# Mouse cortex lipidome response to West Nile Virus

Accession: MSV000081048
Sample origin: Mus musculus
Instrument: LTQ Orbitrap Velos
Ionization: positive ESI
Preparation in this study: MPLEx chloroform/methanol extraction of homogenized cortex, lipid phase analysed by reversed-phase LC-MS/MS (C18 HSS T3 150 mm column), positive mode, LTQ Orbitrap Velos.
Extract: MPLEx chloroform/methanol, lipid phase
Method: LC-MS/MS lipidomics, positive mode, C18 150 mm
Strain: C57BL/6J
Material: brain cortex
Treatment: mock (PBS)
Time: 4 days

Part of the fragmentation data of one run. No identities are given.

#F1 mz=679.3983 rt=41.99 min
322.2039	10
339.8433	21
340.8968	12
417.3697	19
565.8523	10
593.7717	20
621.4587	100
644.3133	15
661.4442	16
662.5736	28

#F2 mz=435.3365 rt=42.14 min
210.9067	9
276.1796	11
277.1928	12
290.1632	10
291.1991	15
320.9062	43
322.8516	100
324.9171	40
417.3337	16
418.4396	7

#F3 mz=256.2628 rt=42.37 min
102.1380	34
137.1801	18
155.9913	10
181.0855	15
200.1490	14
214.1198	40
220.1353	44
226.0857	17
238.1085	100
239.0615	63

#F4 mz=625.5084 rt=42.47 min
173.0951	19
185.1072	22
187.0716	20
213.1273	23
313.2922	89
314.2823	100
315.2944	37
367.2146	20
368.3437	27
369.3011	40

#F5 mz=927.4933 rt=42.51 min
286.9207	100
287.9212	10
623.5280	33
663.5157	7
664.5466	8
671.3157	4
927.4911	32

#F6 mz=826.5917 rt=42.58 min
184.1198	5
592.5564	3
641.6650	9
728.6469	6
767.5729	12
808.5553	100
809.1816	12

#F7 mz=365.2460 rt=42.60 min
235.1025	1
277.3123	1
283.0105	1
307.1409	2
319.0461	3
329.1906	2
330.2177	1
335.1202	1
347.2319	10
365.2414	100

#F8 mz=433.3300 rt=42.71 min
127.0856	31
141.0435	52
149.0426	33
275.0993	83
289.1012	100
307.1972	26
318.9925	12
320.8866	95
322.9398	72
415.3580	11

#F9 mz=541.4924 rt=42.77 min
201.0603	9
285.8346	10
341.9436	9
411.1965	10
483.2331	23
485.4535	8
496.4461	12
508.1157	9
523.3744	60
524.3298	100

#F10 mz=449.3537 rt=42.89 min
141.1053	64
142.1660	74
290.1591	65
291.2256	48
307.2177	18
308.1400	100
309.1545	91
377.4617	24
431.4335	77
432.4162	18

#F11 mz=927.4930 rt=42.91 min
286.8986	100
663.4780	14
671.2613	5
839.4337	4
840.5372	7
927.4872	26

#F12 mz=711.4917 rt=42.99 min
119.0853	28
155.0110	6
250.2528	10
251.2553	9
262.2524	90
263.2559	100
264.2583	37
265.2716	5
280.2617	5
281.2659	5

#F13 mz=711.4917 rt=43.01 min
262.1481	38
263.2471	68
264.1590	41
528.5217	18
529.6218	67
530.5541	100
531.6407	29
548.5226	36
591.9176	17
694.2760	35

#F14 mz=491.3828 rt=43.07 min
129.1298	16
172.1087	5
194.0915	6
206.0891	10
209.1288	5
343.2023	7
433.5172	15
455.7639	7
464.2004	6
473.4146	100

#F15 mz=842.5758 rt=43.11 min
184.0840	13
485.2309	12
486.1192	9
506.4722	8
524.4685	11
622.4044	100
657.7178	12
662.4623	32
806.6692	26
824.6698	65

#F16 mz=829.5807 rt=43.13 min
184.0005	12
219.1295	100
453.2933	9
688.4463	8
731.5199	8
742.5646	12
770.5258	12
785.4969	11
786.4536	15
811.5980	14

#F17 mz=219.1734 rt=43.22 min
89.0460	5
121.1448	14
163.1907	14
203.1651	100

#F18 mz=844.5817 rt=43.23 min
408.1846	28
623.4495	36
624.4266	20
659.6681	100
661.5278	20
732.5396	15
785.5696	92
788.5018	45
826.5726	49
844.5764	71

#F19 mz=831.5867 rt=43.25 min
207.8576	13
624.5145	19
645.5063	8
646.4767	100
664.6666	3
733.5690	15
743.4167	3
744.5425	52
813.4377	13

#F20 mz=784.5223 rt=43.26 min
163.1114	9
184.0731	100
203.1428	14
219.1739	58
220.1774	36
260.1657	12
261.1667	6
347.1810	12
437.3363	11
686.4254	22

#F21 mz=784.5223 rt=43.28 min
338.0848	27
369.3126	38
399.2678	59
437.4234	84
604.6676	27
643.6150	82
686.5760	100
738.9133	75
755.1007	32
766.6917	57

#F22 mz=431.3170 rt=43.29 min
170.1685	13
206.0630	16
320.9813	15
348.2772	40
414.2966	100
415.2100	3

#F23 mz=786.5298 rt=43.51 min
183.8969	100
207.9519	26
444.2630	24
502.2862	22
523.5585	29
566.4108	22
606.5099	33
754.8267	31
758.5198	23
768.7866	27

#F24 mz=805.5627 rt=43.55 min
241.0309	8
370.0807	54
588.3080	100

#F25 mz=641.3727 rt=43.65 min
365.3159	88
383.3888	72
394.9876	42
395.6531	33
531.4282	28
577.3245	30
578.7193	72
605.5284	60
623.6022	100
631.8060	28

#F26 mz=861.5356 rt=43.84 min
270.3357	6
313.2193	5
314.1386	6
344.2838	5
599.5392	12
600.5801	38
601.5845	89
676.7124	14
721.6565	7
763.5603	100

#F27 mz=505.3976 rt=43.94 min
289.2596	4
302.7698	5
447.2514	5
451.3537	3
487.3303	100
488.2940	11

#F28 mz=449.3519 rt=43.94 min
85.1083	26
141.0506	84
142.0915	61
143.1146	20
289.0951	35
290.1718	88
291.1310	100
308.2091	39
309.1514	48
431.4599	20

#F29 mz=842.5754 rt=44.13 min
184.0424	21
220.1326	14
288.2867	27
314.1594	20
537.2372	15
624.4851	31
625.5974	73
657.5750	34
744.8193	14
824.6116	100

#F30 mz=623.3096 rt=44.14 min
171.1167	19
183.1821	17
209.0862	17
215.0828	14
225.1470	18
239.2101	31
253.1401	14
311.2455	15
313.3030	100
367.2947	31

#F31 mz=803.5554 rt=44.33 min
184.1728	23
402.1444	18
464.2060	72
587.5154	35
597.5195	19
662.7932	71
744.5831	45
760.7406	69
785.7832	100
786.5411	22

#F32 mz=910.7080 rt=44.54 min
282.9303	16
285.0686	8
625.8147	11
648.6802	36
649.6104	50
650.5031	100
725.6614	40
822.6211	9
823.5862	11
825.8743	12

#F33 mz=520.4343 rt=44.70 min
227.2010	12
245.3019	11
294.1637	20
298.3013	11
448.4527	15
470.4749	19
484.4153	28
485.5640	20
502.4843	100
503.6070	36

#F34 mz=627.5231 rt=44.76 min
203.1904	4
269.2497	4
270.1676	5
339.2519	42
340.2121	100
341.2021	77

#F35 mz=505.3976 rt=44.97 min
155.0501	16
235.2575	17
239.2195	18
347.4178	19
407.2303	21
447.1678	29
460.4361	100
487.3793	32
488.3943	82
496.9818	30

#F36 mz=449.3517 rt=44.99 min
85.1094	18
99.1297	14
141.0902	53
142.1168	40
143.1731	11
289.1742	37
290.1386	87
291.1733	100
308.2474	12
309.1462	15

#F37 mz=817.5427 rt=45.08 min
219.1519	100
364.2721	13
414.3269	11
437.3564	11
526.2999	14
576.3750	13
632.4412	14
680.4598	15
688.1893	46
744.4810	75

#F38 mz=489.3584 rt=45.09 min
205.9837	5
208.0724	7
350.3346	35
388.2640	8
406.2990	23
471.3591	60
472.3040	100
473.2601	10

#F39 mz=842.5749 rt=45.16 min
406.3583	14
623.6470	18
680.7478	5
718.5693	100
804.5747	16
805.5596	12

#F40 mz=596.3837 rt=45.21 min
383.1400	10
439.2027	100
495.2648	59
551.3278	12

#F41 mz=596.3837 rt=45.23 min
175.1049	5
261.1739	8
314.3034	26
409.1635	20
551.4506	100
578.3340	5

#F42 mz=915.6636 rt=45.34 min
469.4493	100
731.5294	29
759.3616	29
771.6248	89
801.4038	69
820.5332	36
830.6890	43
838.4702	46
897.7585	29
899.5009	49

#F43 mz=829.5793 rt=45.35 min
178.9703	11
181.1877	5
184.0733	49
203.1421	5
213.2053	5
219.1740	100
322.2770	5
340.1442	5
594.0915	5
815.2645	5

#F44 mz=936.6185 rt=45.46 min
310.1610	39
777.7290	45
820.5461	46
838.7400	37
855.6284	67
878.4833	48
912.8054	42
918.5115	100
919.7682	94
928.1650	94

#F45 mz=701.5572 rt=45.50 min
184.0391	100
186.0371	29
229.2763	37
268.2798	30
393.1125	34
399.2397	27
588.5579	40
645.6187	36
684.6990	30
685.6219	67

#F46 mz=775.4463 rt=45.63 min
184.0579	14
264.2384	7
519.2149	3
530.4966	8
548.5426	4
630.4214	100
712.1229	5
730.2675	6
756.9341	6
757.5458	6

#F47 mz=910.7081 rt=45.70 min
127.1544	8
283.0186	35
285.0199	14
311.2988	11
465.7108	8
556.1945	7
574.9995	8
725.5615	8
727.3841	100
728.3887	43

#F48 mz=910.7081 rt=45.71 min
283.0731	10
284.0767	9
648.5079	8
649.5686	13
650.5481	49
725.5593	100
727.3922	81
812.4347	9
851.3145	92
852.4363	9

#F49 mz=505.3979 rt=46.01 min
228.8966	10
326.3596	9
348.3456	11
431.3871	14
460.2959	100
473.4891	31
486.2987	7
487.4836	63
488.3590	25
489.0691	10

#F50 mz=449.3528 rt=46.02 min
149.0231	100
150.0263	66
151.0274	25
155.0098	8
165.1575	6
206.0787	5
346.2789	6
432.0318	6
449.3542	8

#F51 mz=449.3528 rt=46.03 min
85.1167	11
99.0697	13
141.0582	68
142.0723	45
289.2127	29
290.1230	87
291.1404	100
308.0904	13
309.1974	17
431.4064	19

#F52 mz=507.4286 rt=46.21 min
461.3778	11
462.3392	100
489.4398	12

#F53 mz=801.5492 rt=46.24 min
361.4399	33
609.7881	25
645.4739	25
703.4825	67
742.3470	100
743.7668	22
745.6202	22
757.3845	32
783.5872	27
784.5701	41

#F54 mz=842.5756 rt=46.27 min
142.9491	8
184.0728	72
198.9741	100
199.9787	10
207.9994	15
216.9817	8
339.2881	11
509.2045	10
510.2098	20
513.2344	15

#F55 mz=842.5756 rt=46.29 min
198.9585	21
510.3163	8
625.5027	22
659.5211	10
666.5665	6
744.7041	7
757.6649	7
783.4669	100
784.4982	14
824.6536	11

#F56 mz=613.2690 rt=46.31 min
258.9775	41
327.3157	29
348.9482	32
381.3021	36
555.1494	9
557.0656	18
595.5123	100

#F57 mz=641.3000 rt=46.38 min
299.1587	38
329.3540	89
341.3648	58
357.2710	44
384.4261	64
453.3976	51
511.4513	51
585.5417	85
613.2792	60
622.4712	100

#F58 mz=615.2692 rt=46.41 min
239.1981	26
240.2369	11
241.1568	9
339.9856	5
341.1407	5
342.0555	13
570.3006	4
596.5969	4
597.6117	17
598.2659	100

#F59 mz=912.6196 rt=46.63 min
286.9745	29
629.9783	20
652.7067	25
726.8634	36
727.6835	100
771.6174	19
825.6285	39
827.7032	68
853.6310	32
894.8059	32

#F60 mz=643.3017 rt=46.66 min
242.1059	21
423.4473	25
455.2432	19
507.4103	19
580.6020	24
583.4273	54
598.4729	21
606.5554	25
625.5308	100
626.4332	61

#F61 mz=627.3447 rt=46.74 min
265.1704	7
269.3125	14
278.1287	6
339.2431	56
340.2767	100
341.2648	99
342.3142	33
343.3502	23
535.5458	6
570.4562	6

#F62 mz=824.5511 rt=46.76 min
184.0036	52
218.0130	36
388.2155	24
433.4095	27
467.2760	32
484.4609	24
606.4265	35
682.6270	28
765.4825	100
806.5558	44

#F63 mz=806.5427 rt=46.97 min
183.9792	67
370.1336	31
588.3708	53
621.4928	30
665.5426	23
708.3363	15
726.6893	15
747.5085	15
788.5676	54
806.5365	100

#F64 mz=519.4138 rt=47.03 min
387.2708	10
393.2045	7
443.2387	7
447.4509	12
463.5179	7
473.3800	7
474.3928	12
483.5247	7
501.3777	100
510.9693	38

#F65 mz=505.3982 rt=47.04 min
263.3217	8
281.0954	4
332.1816	5
424.2441	6
433.4941	13
446.3548	10
447.4116	5
460.2971	22
487.4842	100
497.0356	7

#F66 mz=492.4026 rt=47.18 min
270.2028	12
284.2273	16
289.2433	27
307.2276	8
429.1869	16
432.5060	8
447.4340	100
448.3599	7
473.3517	8
474.4541	40

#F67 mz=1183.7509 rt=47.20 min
573.3622	44
881.6431	48
956.4064	51
1024.9731	42
1093.7273	37
1119.5411	45
1123.8107	42
1125.8805	100
1147.6210	53
1165.5269	64

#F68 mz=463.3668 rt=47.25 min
141.0271	36
142.0886	23
290.2856	37
291.1418	35
304.1528	35
305.1794	29
308.2695	24
351.1660	34
391.2859	21
445.3924	100

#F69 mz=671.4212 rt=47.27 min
204.0333	31
312.2889	43
459.4564	32
466.7991	29
595.5050	30
612.3168	90
626.4855	36
627.4613	31
653.6063	64
654.4263	100

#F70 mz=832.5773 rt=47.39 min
183.9959	100
185.0188	25
185.9733	11
207.8377	4
625.5403	5
647.5574	25
734.5872	5
745.4299	16

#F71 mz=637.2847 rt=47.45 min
185.0875	5
197.0715	6
199.1003	8
327.2961	33
369.2382	8
393.1235	5
449.1793	63
450.1265	9
581.2273	100
581.8459	5

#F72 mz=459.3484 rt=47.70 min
170.0291	10
206.0488	19
254.3104	4
256.2988	3
376.2704	52
377.2095	5
442.3257	100
443.3387	11

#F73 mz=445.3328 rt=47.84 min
170.0583	8
206.0096	23
242.2326	3
362.2448	54
428.3377	100

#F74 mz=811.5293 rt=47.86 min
183.9416	17
481.2476	12
509.3957	15
625.9134	18
626.6598	100
639.5743	11
671.5820	25
672.5012	11
713.5588	90
752.6282	17

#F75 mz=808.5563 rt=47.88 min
120.9659	8
184.0730	100
185.0768	8
186.0770	4
207.9976	51
482.2576	5
601.5163	9
623.4996	10

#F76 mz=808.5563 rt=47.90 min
184.0803	56
207.8399	25
421.2629	35
482.3318	79
601.6298	75
623.5824	100
710.5052	44
721.4106	54
790.5455	36
799.4708	26

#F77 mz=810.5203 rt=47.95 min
184.0569	17
625.5656	100
669.7129	26
712.6235	45
723.4938	11
751.5850	11
767.6173	10
778.0441	11
792.5569	11
810.5262	66

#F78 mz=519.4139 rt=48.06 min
203.2554	7
252.2880	21
253.2768	42
285.2532	11
448.4526	7
474.4742	16
501.3297	100
502.1471	8
503.0779	8
510.7866	14

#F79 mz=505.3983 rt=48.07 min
235.1250	16
281.3461	10
307.2109	7
363.4301	8
460.3409	37
462.2304	8
464.3230	7
473.5457	7
487.4999	100
488.4111	17

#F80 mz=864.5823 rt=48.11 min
184.0047	27
258.1736	52
324.3908	18
607.5964	42
650.2841	21
651.6227	72
679.5668	17
681.4677	22
766.4965	19
784.6161	100

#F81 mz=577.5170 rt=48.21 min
135.0376	5
149.0740	4
151.1423	5
239.1912	31
247.1512	11
265.2053	58
321.2319	26
503.5347	11
559.4417	5
577.5225	100

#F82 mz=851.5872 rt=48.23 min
102.0549	65
104.9922	25
135.0024	11
142.9386	13
184.0731	100
243.9950	9
286.9798	12
588.5309	27
732.5740	96
772.5652	24

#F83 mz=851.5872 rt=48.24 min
324.2862	31
385.3384	21
566.3593	21
607.5164	100
696.5967	14
732.6296	23
772.6780	8
806.5105	26
833.7300	13
851.5840	52

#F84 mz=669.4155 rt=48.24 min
143.1783	7
196.1555	6
318.9273	7
405.3567	8
438.1478	6
499.2394	100
500.2389	13
555.3020	57
556.3035	9
611.3693	8

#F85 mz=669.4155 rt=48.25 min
311.1500	18
383.2921	21
442.1192	27
479.4618	34
482.3819	17
511.8925	24
606.6029	33
611.3728	22
639.0459	33
652.2121	100

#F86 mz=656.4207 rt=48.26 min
443.1771	5
499.2391	100
555.3020	71
611.3645	17

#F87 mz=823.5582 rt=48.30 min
304.1870	43
356.1880	44
539.2820	62
549.6664	30
638.5968	43
651.4387	32
682.7169	46
725.7007	100
778.3081	47
787.8470	33

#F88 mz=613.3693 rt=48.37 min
444.1799	8
445.1830	11
499.2391	5
500.2430	47
501.2456	100
556.3055	5
557.3082	26

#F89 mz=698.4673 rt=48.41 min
417.2353	8
443.1626	8
469.2767	55
470.2794	17
499.2384	100
501.2349	10
521.6391	7
550.9331	7
555.3027	63
611.3742	13

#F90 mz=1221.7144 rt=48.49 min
499.2406	28
555.2939	29
611.3781	100

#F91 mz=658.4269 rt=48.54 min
445.1828	4
499.2386	10
500.2427	62
501.2454	100
556.3054	27
557.3080	88
613.3698	24

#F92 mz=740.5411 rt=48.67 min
552.5803	19
561.6541	15
598.5112	17
599.5536	28
600.5012	84
643.5508	14
678.3033	84
706.3499	40
723.6201	27
724.4438	100

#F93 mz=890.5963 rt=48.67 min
102.0546	10
184.0726	14
236.7752	7
241.2130	7
259.9096	7
395.1310	9
549.1337	12
588.8926	7
600.0016	7
691.4057	100

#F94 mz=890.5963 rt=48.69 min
549.0857	10
633.5768	24
691.5225	100
703.5629	18
705.6152	33
789.5122	76
792.5677	17
803.6417	14
832.7214	11
872.6958	24

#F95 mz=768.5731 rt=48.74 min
184.0489	100
185.0085	8
198.9250	16
486.4989	9
502.2180	21
551.5748	48
627.5790	29
628.4658	17
733.5403	14
750.8131	18

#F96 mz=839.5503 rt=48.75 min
651.5468	5
652.6327	24
653.7061	22
654.5981	100
698.5833	20
739.7036	4
741.5087	20
821.7465	5

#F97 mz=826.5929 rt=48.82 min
184.0148	22
185.0002	4
583.6365	18
687.8008	5
690.5515	4
729.6180	8
782.4215	4
809.5718	100

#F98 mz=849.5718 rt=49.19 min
184.0797	100
185.1107	23
654.6024	32
664.6016	20
666.7221	27
709.5138	22
751.4722	27
805.9896	26
831.5439	37
832.7494	19

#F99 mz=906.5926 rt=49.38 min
184.0227	100
341.0872	22
355.1166	25
429.1147	37
596.5712	22
651.6559	75
847.8021	23
848.6046	58
888.7129	53
889.5940	79

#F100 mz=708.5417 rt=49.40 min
124.9998	4
184.0733	100
185.0770	25
186.0776	11

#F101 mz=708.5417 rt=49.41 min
184.0060	100
185.0032	32
185.9772	15

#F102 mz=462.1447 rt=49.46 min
95.0856	6
149.0445	24
150.0440	11
197.0214	9
225.0412	6
341.0179	20
342.0172	59
359.0284	30
360.0280	100
430.0877	10

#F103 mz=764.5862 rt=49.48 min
184.0468	33
420.0989	10
577.5399	19
580.5391	11
622.5592	13
623.6234	17
666.4845	54
746.5477	100
747.2141	14
755.2083	9

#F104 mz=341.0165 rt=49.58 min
95.1281	11
109.1505	7
111.0886	5
123.1193	6
151.0840	4
247.2106	5
267.2924	10
285.2863	18
324.9926	100
326.0046	21

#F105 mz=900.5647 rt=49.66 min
528.5444	8
572.3602	7
649.5248	11
661.8573	7
713.5359	6
714.8225	7
715.5552	100
802.5342	13
803.7755	26
813.4998	20

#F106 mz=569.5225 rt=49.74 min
284.2891	4
302.1445	5
303.1448	3
385.1651	4
479.4603	5
499.4005	13
542.3314	4
551.5881	100

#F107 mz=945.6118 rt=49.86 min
339.2157	6
362.1246	12
463.4037	9
561.4057	27
607.5507	6
627.6985	8
759.4303	13
760.4640	100
858.4081	18
927.6285	18

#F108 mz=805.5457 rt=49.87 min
299.9118	29
545.0594	42
555.3829	29
643.5475	34
684.3611	29
705.7538	35
707.6035	100
749.5803	95
777.5547	32
787.7526	59

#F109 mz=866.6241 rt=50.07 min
225.1929	45
341.3478	71
479.4641	29
652.7751	39
679.7756	34
681.6995	100
768.5321	47
806.6556	33
829.4493	31
848.6763	41

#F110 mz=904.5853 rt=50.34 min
478.3654	36
550.3358	20
576.3312	12
648.4620	21
719.6272	12
721.8365	22
785.4669	12
844.5997	100
845.6049	84
846.5974	27

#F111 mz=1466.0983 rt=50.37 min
732.6226	69
733.5651	100
734.5327	39
746.5664	9
747.5634	14
748.6198	7
915.6417	3
916.6075	5
917.6478	3
1407.0033	3

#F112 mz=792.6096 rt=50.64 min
465.4964	85
509.2390	100
640.5057	10

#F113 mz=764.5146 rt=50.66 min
184.0866	9
623.6981	100
666.4159	27
720.3652	7
746.9106	15

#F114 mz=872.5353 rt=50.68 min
120.9660	19
124.0367	7
222.0135	100
651.5340	9
673.5156	22

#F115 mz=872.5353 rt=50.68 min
221.9302	88
651.5406	17
673.5231	82
771.4879	100

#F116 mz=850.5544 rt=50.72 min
102.0549	18
184.0729	100
311.2365	8
341.3047	10
367.2622	10
651.5323	10
665.4438	3

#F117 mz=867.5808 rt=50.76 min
246.0654	9
603.2015	3
685.5507	100
686.5508	5
753.6781	3
770.8020	6
781.6276	3
809.4829	23

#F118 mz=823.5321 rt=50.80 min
176.9921	4
195.0025	100
196.0060	15
197.0066	12
341.3039	4
342.3073	5
629.5402	7
651.5222	20
